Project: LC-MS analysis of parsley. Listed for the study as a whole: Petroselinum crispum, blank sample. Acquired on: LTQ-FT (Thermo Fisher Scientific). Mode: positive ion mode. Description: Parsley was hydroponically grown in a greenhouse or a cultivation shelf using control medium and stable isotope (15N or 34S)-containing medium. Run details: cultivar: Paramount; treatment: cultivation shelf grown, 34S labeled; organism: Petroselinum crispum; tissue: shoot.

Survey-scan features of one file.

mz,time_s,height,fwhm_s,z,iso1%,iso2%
476.2131,2669,6.3e4,17,-,-,-
700.3835,2669,4.8e4,51,-,-,-
605.1895,2669,4.1e4,29,-,-,-
511.1446,2674,2.1e5,21,1,23,-
485.1285,2674,6.5e4,18,-,-,-
1127.6504,2674,3.1e4,58,-,-,-
1124.1068,2674,2.8e4,86,-,-,-
683.3852,2679,5.5e4,24,-,-,-
272.0633,2679,3.8e4,20,-,-,-
529.2509,2679,3.3e4,25,-,-,-
686.4006,2679,3.0e4,24,-,-,-
295.1021,2679,2.7e4,20,-,-,-
567.1703,2683,1.2e5,22,-,-,-
611.1582,2683,5.4e4,23,-,-,-
452.1189,2683,5.0e4,16,-,-,-
695.2908,2687,1.8e5,30,1,39,-
848.2324,2687,8.7e4,25,-,-,-
701.3941,2687,7.5e4,16,-,-,-
427.1600,2687,7.3e4,16,-,-,-
569.1847,2687,5.9e4,13,-,-,-
1021.4696,2687,4.7e4,16,-,-,-
508.0538,2690,9.3e4,24,-,-,-
231.0498,2693,1.8e5,30,-,-,-
451.0629,2693,1.7e5,30,1,21,-
395.0966,2693,1.5e5,30,1,27,-
515.1239,2693,1.4e5,15,-,-,-
879.1242,2693,1.2e5,12,-,-,-
863.1647,2693,1.2e5,18,-,-,-
849.1644,2693,1.1e5,11,-,-,-
1073.2577,2693,9.6e4,18,-,-,-
862.2974,2693,8.8e4,24,-,-,-
538.1411,2693,7.6e4,24,-,-,-
878.1189,2693,7.0e4,21,-,-,-
461.0931,2693,6.4e4,21,-,-,-
473.2033,2693,3.7e4,36,-,-,-
377.0863,2696,1.9e5,27,1,20,-
479.1018,2696,1.8e5,24,-,-,-
290.0862,2696,1.3e5,30,-,-,-
745.1635,2696,8.5e4,18,-,-,-
435.0897,2696,7.3e4,24,-,-,-
